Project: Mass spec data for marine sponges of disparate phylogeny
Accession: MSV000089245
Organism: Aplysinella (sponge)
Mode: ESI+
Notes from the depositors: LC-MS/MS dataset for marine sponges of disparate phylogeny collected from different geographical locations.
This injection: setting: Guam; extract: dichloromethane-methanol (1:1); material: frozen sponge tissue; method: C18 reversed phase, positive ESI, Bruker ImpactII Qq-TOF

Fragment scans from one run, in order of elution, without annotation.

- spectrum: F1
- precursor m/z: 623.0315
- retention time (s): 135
Product m/z;rel. int.
393.971;28
475.991;25
477.990;33
540.006;77
558.017;27
623.033;100
//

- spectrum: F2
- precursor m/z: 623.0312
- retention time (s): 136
Product m/z;rel. int.
393.972;34
413.977;34
475.993;30
477.991;50
540.007;100
558.016;39
623.032;99
//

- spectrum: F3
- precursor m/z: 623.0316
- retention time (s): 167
Product m/z;rel. int.
331.951;23
393.970;34
413.978;25
475.992;28
477.989;40
540.005;83
558.017;32
623.032;100
//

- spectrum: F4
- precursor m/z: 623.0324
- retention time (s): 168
Product m/z;rel. int.
331.955;22
393.970;31
455.987;25
475.992;35
477.989;31
540.006;81
558.015;29
623.029;100
//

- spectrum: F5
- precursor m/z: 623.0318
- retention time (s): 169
Product m/z;rel. int.
393.972;26
455.986;28
475.994;30
477.990;35
540.006;69
558.014;24
623.032;100
//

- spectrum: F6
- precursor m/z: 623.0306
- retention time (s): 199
Product m/z;rel. int.
393.970;33
455.987;32
475.994;34
477.989;30
540.007;86
558.016;45
623.032;100
//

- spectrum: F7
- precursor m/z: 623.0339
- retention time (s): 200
Product m/z;rel. int.
393.969;30
413.978;24
475.994;33
477.988;36
540.006;99
558.017;34
623.031;100
//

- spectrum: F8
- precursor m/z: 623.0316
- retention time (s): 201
Product m/z;rel. int.
393.972;39
477.990;42
540.008;86
558.018;34
623.034;100
//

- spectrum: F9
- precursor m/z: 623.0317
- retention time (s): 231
Product m/z;rel. int.
331.954;32
393.970;41
455.987;26
475.992;38
477.990;44
540.007;88
558.017;34
623.033;100
//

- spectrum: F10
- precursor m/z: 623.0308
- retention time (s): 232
Product m/z;rel. int.
393.970;41
455.988;23
475.995;36
477.988;40
540.005;89
558.016;43
623.033;100
//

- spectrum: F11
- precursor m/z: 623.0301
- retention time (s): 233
Product m/z;rel. int.
393.970;26
455.987;24
475.994;27
477.988;36
540.006;78
558.012;34
623.032;100
//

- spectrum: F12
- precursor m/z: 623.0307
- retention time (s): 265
Product m/z;rel. int.
475.993;29
477.990;39
540.006;68
558.017;26
623.033;100
//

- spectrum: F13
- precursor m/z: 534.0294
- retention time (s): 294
Product m/z;rel. int.
127.032;100
128.037;6
129.028;4
200.049;9
532.033;29
534.030;33
//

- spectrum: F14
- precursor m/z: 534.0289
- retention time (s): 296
Product m/z;rel. int.
127.032;100
128.037;7
129.028;5
139.032;6
154.043;5
200.049;11
532.031;42
534.030;49
//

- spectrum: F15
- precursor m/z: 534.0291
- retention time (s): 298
Product m/z;rel. int.
127.032;100
128.036;6
139.033;5
200.049;10
532.032;39
534.030;42
//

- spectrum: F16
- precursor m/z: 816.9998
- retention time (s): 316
Product m/z;rel. int.
162.004;5
330.975;61
331.978;10
332.973;60
333.977;7
408.005;97
409.007;15
410.003;100
411.005;16
412.000;7
//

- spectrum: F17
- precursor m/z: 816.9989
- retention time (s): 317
Product m/z;rel. int.
330.975;67
331.978;8
332.973;59
333.976;6
408.005;99
409.008;15
410.002;100
411.006;16
412.000;6
//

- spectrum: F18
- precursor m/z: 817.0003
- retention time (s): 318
Product m/z;rel. int.
330.974;66
331.978;8
332.973;61
333.975;9
408.004;96
409.008;15
410.002;100
411.005;13
412.000;5
//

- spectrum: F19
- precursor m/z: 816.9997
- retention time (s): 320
Product m/z;rel. int.
330.975;72
331.978;9
332.973;66
333.976;8
408.005;100
409.008;16
410.003;99
411.005;13
412.001;4
//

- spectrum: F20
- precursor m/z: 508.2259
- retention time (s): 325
Product m/z;rel. int.
152.144;5
170.154;19
212.176;100
213.179;12
//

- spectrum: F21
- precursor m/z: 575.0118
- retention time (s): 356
Product m/z;rel. int.
126.102;11
138.066;6
140.038;52
162.022;6
241.031;100
242.033;8
243.027;9
332.971;5
344.039;9
344.086;6
573.059;8
//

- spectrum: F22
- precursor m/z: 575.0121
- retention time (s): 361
Product m/z;rel. int.
95.060;8
138.066;15
140.038;59
162.022;8
166.016;4
195.043;4
195.087;5
241.031;100
241.075;4
242.034;7
243.028;9
344.084;5
573.058;14
//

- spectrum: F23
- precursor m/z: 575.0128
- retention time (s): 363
Product m/z;rel. int.
95.060;7
138.066;15
140.038;58
162.021;10
195.043;6
195.087;5
241.031;100
242.034;6
243.028;9
344.085;4
573.060;14
//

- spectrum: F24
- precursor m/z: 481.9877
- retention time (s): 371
Product m/z;rel. int.
77.006;10
102.019;12
104.017;15
147.022;5
148.006;100
149.009;6
150.003;6
184.959;5
186.958;4
330.974;7
332.973;6
//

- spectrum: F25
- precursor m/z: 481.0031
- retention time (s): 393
Product m/z;rel. int.
77.006;23
101.035;13
104.016;4
134.027;9
147.022;100
148.025;5
149.018;6
184.959;5
186.958;5
202.952;9
330.974;6
332.973;8
//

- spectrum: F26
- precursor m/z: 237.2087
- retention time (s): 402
Product m/z;rel. int.
96.081;16
194.190;100
208.187;34
222.185;54
231.190;49
237.209;59
//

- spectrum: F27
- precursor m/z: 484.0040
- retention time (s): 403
Product m/z;rel. int.
77.006;5
88.040;14
133.974;5
134.027;100
136.023;5
346.970;10
348.967;15
//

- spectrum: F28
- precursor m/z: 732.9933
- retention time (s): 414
Product m/z;rel. int.
296.003;14
297.006;5
298.018;100
299.019;13
300.016;90
301.019;9
502.021;5
730.994;19
732.993;38
//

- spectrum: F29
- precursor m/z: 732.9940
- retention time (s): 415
Product m/z;rel. int.
296.003;14
297.008;5
298.019;100
299.021;12
300.017;94
301.020;8
502.022;5
504.018;5
730.995;17
732.993;39
//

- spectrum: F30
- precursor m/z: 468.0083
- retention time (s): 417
Product m/z;rel. int.
77.006;9
88.040;16
133.972;4
134.027;100
135.030;6
136.024;5
162.005;4
303.207;4
330.975;13
332.973;17
//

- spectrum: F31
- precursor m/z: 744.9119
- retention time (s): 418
Product m/z;rel. int.
77.006;66
184.960;5
186.958;5
284.987;6
286.985;6
330.975;100
331.977;13
332.973;96
333.976;11
410.932;25
412.930;26
662.958;10
664.955;25
665.959;6
666.954;13
//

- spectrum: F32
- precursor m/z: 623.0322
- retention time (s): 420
Product m/z;rel. int.
289.943;10
331.953;12
351.961;12
393.971;22
413.977;18
415.972;16
455.987;22
475.993;27
477.990;34
540.006;66
558.018;29
623.032;100
//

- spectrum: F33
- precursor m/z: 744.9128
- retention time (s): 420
Product m/z;rel. int.
77.006;56
284.987;6
286.985;6
330.975;100
331.978;12
332.973;93
333.976;10
410.932;26
412.930;25
662.958;11
664.956;26
665.959;6
666.955;13
//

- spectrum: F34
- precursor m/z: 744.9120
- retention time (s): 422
Product m/z;rel. int.
77.006;62
284.987;6
286.985;5
330.975;100
331.978;13
332.973;93
333.976;11
410.932;26
412.929;27
662.958;10
664.955;27
665.959;6
666.953;15
//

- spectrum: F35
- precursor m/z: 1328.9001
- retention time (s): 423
Product m/z;rel. int.
330.975;100
331.977;13
332.973;94
333.976;11
662.958;16
663.961;5
664.956;41
665.959;11
666.955;19
//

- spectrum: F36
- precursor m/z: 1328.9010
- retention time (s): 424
Product m/z;rel. int.
330.975;100
331.978;12
332.973;96
333.976;12
662.957;19
663.961;5
664.955;44
665.958;10
666.954;21
667.957;4
//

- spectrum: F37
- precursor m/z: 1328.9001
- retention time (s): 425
Product m/z;rel. int.
330.975;100
331.978;13
332.973;92
333.976;11
662.957;14
664.956;32
665.959;9
666.954;16
//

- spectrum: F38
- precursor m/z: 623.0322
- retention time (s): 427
Product m/z;rel. int.
331.954;16
351.959;14
393.971;34
413.978;21
415.972;18
455.989;26
475.993;30
477.988;36
540.006;80
558.017;35
623.032;100
//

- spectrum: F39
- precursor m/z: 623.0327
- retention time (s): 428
Product m/z;rel. int.
289.943;12
331.953;22
351.960;13
393.970;32
413.977;21
415.973;17
455.987;24
475.994;27
477.989;35
540.006;78
541.008;10
558.017;30
623.032;100
//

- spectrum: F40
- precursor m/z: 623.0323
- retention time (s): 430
Product m/z;rel. int.
331.953;16
351.958;11
393.972;27
413.977;18
415.973;19
455.987;27
475.993;28
477.989;39
540.005;77
558.016;32
623.031;100
//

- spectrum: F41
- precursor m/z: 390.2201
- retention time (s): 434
Product m/z;rel. int.
390.220;100
//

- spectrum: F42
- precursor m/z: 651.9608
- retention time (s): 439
Product m/z;rel. int.
77.007;9
133.973;4
162.006;5
186.959;6
216.933;6
299.969;6
301.968;8
315.964;5
317.979;100
318.982;13
319.978;97
320.980;14
649.961;6
651.960;11
//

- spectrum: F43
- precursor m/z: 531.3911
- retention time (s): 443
Product m/z;rel. int.
112.087;4
116.071;9
158.093;16
175.119;20
531.391;100
//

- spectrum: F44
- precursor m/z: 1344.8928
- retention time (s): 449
Product m/z;rel. int.
184.960;15
186.958;14
330.975;100
331.978;12
332.973;99
333.976;11
346.970;69
347.973;9
348.968;67
662.957;12
664.955;27
665.959;7
666.953;13
678.953;23
679.956;7
680.951;54
681.953;15
682.949;28
//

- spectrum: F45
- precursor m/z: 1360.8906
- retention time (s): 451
Product m/z;rel. int.
330.974;99
331.977;12
332.972;96
333.975;10
346.969;100
347.972;13
348.967;96
349.970;12
678.951;39
679.955;11
680.949;88
681.953;23
682.947;46
683.950;8
//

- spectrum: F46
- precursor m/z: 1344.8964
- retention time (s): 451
Product m/z;rel. int.
184.960;12
186.957;11
330.975;100
331.978;12
332.972;100
333.976;11
346.969;62
347.971;8
348.967;60
349.970;7
662.958;10
664.955;27
665.958;8
666.954;14
678.952;25
680.950;54
681.952;12
682.948;28
//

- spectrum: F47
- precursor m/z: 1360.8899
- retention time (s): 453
Product m/z;rel. int.
330.975;97
331.977;12
332.973;92
333.976;10
346.970;100
347.972;11
348.967;98
349.970;11
678.952;36
679.955;12
680.950;81
681.953;21
682.949;38
683.950;9
//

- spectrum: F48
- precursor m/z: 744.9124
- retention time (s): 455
Product m/z;rel. int.
77.006;54
257.957;4
284.986;6
286.985;6
330.975;100
331.979;13
332.973;95
333.976;10
410.931;26
412.930;28
435.980;4
662.958;8
664.955;27
665.957;7
666.953;15
//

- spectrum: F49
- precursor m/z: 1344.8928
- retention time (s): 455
Product m/z;rel. int.
330.975;100
331.977;12
332.973;92
333.976;12
346.969;47
347.972;6
348.968;47
349.971;5
662.957;9
664.956;22
665.958;6
666.953;12
678.952;19
679.956;6
680.950;43
681.954;11
682.948;19
683.949;4
//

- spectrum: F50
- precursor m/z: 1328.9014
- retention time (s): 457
Product m/z;rel. int.
330.974;100
331.978;12
332.972;97
333.975;11
662.958;19
663.960;6
664.956;42
665.958;11
666.954;20
667.956;5
//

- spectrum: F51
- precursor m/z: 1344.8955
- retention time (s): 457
Product m/z;rel. int.
330.975;100
331.978;14
332.973;96
333.975;10
346.970;43
347.973;5
348.967;41
349.970;4
662.958;9
664.955;23
665.958;5
666.954;11
678.952;19
679.955;5
680.950;39
681.954;9
682.948;20
683.953;5
//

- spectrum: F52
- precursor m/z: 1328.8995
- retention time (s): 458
Product m/z;rel. int.
330.974;100
331.978;13
332.972;97
333.976;11
662.958;19
663.960;5
664.955;42
665.958;11
666.954;22
667.957;4
//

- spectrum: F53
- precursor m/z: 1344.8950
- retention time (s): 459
Product m/z;rel. int.
330.975;100
331.978;14
332.973;93
333.975;13
346.969;42
348.967;46
349.971;6
662.959;10
664.955;25
665.959;5
666.954;11
678.954;17
680.951;35
681.953;7
682.949;20
683.950;6
684.939;10
686.938;6
//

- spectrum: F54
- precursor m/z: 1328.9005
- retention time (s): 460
Product m/z;rel. int.
330.975;100
331.978;13
332.972;97
333.975;11
662.957;16
663.961;5
664.956;34
665.958;10
666.953;18
//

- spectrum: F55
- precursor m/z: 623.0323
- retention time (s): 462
Product m/z;rel. int.
331.953;19
393.971;31
413.977;22
415.972;20
455.986;23
475.992;31
477.990;28
540.006;78
558.018;31
623.033;100
//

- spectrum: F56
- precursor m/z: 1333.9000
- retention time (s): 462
Product m/z;rel. int.
330.975;46
331.978;9
332.972;100
333.975;16
334.970;6
664.955;27
665.958;10
666.953;29
667.956;8
//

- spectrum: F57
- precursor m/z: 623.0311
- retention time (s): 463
Product m/z;rel. int.
351.959;18
393.971;32
413.976;20
455.989;27
475.993;23
477.990;43
540.005;77
558.017;29
623.032;100
//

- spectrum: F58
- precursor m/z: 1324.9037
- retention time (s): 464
Product m/z;rel. int.
330.974;100
331.978;10
332.973;54
333.976;4
662.958;26
663.960;6
664.955;35
665.959;5
666.954;7
//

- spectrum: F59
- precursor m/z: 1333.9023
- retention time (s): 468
Product m/z;rel. int.
330.975;46
331.978;9
332.973;100
333.976;16
334.970;6
664.956;25
665.959;10
666.954;29
667.956;8
//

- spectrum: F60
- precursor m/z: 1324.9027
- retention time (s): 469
Product m/z;rel. int.
330.974;100
331.978;10
332.972;53
333.976;4
662.957;25
663.961;6
664.955;33
665.959;6
666.953;7
//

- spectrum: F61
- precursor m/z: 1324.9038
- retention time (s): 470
Product m/z;rel. int.
330.975;100
331.978;10
332.972;54
333.975;4
662.958;26
663.960;6
664.956;34
665.959;6
666.954;7
//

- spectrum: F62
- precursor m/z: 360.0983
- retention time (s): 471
Product m/z;rel. int.
315.103;5
317.080;21
318.085;11
332.104;8
360.098;100
//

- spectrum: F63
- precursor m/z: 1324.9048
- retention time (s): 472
Product m/z;rel. int.
330.975;100
331.978;10
332.973;53
333.976;4
662.958;25
663.960;6
664.956;34
665.959;6
666.953;7
//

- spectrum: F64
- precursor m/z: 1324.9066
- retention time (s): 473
Product m/z;rel. int.
330.975;100
331.978;9
332.973;53
333.976;4
662.958;26
663.962;5
664.956;33
665.959;6
666.954;7
//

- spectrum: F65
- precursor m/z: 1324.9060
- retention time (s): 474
Product m/z;rel. int.
330.975;100
331.978;10
332.973;56
333.976;4
662.958;27
663.961;6
664.956;35
665.960;6
666.955;7
//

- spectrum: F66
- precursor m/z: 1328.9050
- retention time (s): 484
Product m/z;rel. int.
330.975;99
331.978;12
332.973;100
333.976;11
662.959;19
663.962;5
664.956;41
665.958;11
666.954;23
//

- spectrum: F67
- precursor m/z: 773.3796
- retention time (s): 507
Product m/z;rel. int.
175.015;8
231.078;5
275.067;7
331.131;87
332.135;14
387.193;100
388.196;19
//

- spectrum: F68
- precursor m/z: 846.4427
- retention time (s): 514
Product m/z;rel. int.
119.086;100
120.089;10
129.055;4
135.081;37
147.065;5
281.138;11
415.211;82
416.215;20
432.238;41
433.241;11
437.194;34
438.197;9
//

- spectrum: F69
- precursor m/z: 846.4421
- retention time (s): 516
Product m/z;rel. int.
119.086;100
120.089;8
129.054;7
135.081;36
136.084;4
147.066;5
281.139;12
415.212;83
416.215;21
432.238;40
433.241;11
437.194;37
438.197;11
//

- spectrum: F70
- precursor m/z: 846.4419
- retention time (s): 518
Product m/z;rel. int.
119.086;100
120.089;9
129.055;6
135.080;37
147.066;6
281.138;11
415.211;83
416.215;21
432.238;45
433.241;11
437.193;36
438.197;8
//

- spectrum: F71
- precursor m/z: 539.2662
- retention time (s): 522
Product m/z;rel. int.
86.098;5
125.000;8
184.074;57
521.254;10
539.266;100
//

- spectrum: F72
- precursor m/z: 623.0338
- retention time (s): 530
Product m/z;rel. int.
393.971;30
455.988;26
475.993;27
477.989;41
540.004;89
558.016;36
623.032;100
//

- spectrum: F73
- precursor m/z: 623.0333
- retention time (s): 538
Product m/z;rel. int.
393.971;35
455.984;23
477.989;34
540.006;71
558.018;33
623.033;100
//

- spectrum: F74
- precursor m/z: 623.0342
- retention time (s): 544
Product m/z;rel. int.
393.971;33
455.987;28
475.992;31
477.991;33
540.006;78
558.016;34
623.033;100
//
